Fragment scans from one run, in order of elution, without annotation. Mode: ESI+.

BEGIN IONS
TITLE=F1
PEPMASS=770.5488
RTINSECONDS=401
184.0734 66
185.0773 11
760.5808 56
761.5846 100
762.5870 68
763.5914 8
END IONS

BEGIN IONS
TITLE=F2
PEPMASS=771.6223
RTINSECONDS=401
184.0730 100
185.0760 17
186.0787 9
599.5105 5
723.4896 8
760.5817 52
761.5926 14
762.5845 16
763.5923 15
764.5745 4
END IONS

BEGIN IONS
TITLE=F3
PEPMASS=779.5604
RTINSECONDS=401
184.0732 6
478.3330 17
504.3409 21
577.5262 8
596.5375 6
651.4432 16
760.5779 18
761.5616 6
761.5908 8
779.5557 100
END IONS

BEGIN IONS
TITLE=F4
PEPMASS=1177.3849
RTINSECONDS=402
184.0721 7
760.5801 100
761.5848 12
834.5947 50
END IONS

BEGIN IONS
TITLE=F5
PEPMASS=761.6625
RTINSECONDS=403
125.0003 8
184.0733 100
185.0760 42
759.1413 14
END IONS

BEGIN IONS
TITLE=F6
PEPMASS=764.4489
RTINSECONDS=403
124.9993 5
184.0733 100
185.0753 35
186.0786 29
187.0803 4
579.5301 22
750.5895 8
760.5856 25
761.5709 6
761.5925 10
END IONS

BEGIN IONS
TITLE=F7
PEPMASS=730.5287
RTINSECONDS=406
184.0735 17
589.5182 100
END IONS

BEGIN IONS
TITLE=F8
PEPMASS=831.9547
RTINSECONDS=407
184.0733 43
810.5974 100
811.5992 97
END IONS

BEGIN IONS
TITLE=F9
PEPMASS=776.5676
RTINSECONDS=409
184.0717 11
385.2692 7
386.2815 11
387.2909 77
389.3109 4
390.2767 34
391.2840 5
510.2976 5
635.5402 100
748.5770 9
END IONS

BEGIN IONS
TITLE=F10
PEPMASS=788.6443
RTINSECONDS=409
184.0737 100
185.0765 36
186.0779 14
786.0697 7
END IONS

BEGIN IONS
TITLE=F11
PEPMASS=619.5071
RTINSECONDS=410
243.1010 3
297.1444 13
299.1633 9
337.2136 5
353.2061 18
479.3453 8
507.3814 16
563.4440 18
591.4987 5
619.5103 100
END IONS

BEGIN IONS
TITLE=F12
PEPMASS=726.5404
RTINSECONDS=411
306.2821 2
337.2714 47
339.2907 3
390.2774 20
585.5207 38
726.5370 100
END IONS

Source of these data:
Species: Homo sapiens
Run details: clinical group: metabolic syndrome; material: plasma; time: visit 1
Dataset: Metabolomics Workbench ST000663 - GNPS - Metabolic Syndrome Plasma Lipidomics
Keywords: Metabolomics Workbench, ST000663, MS analysis
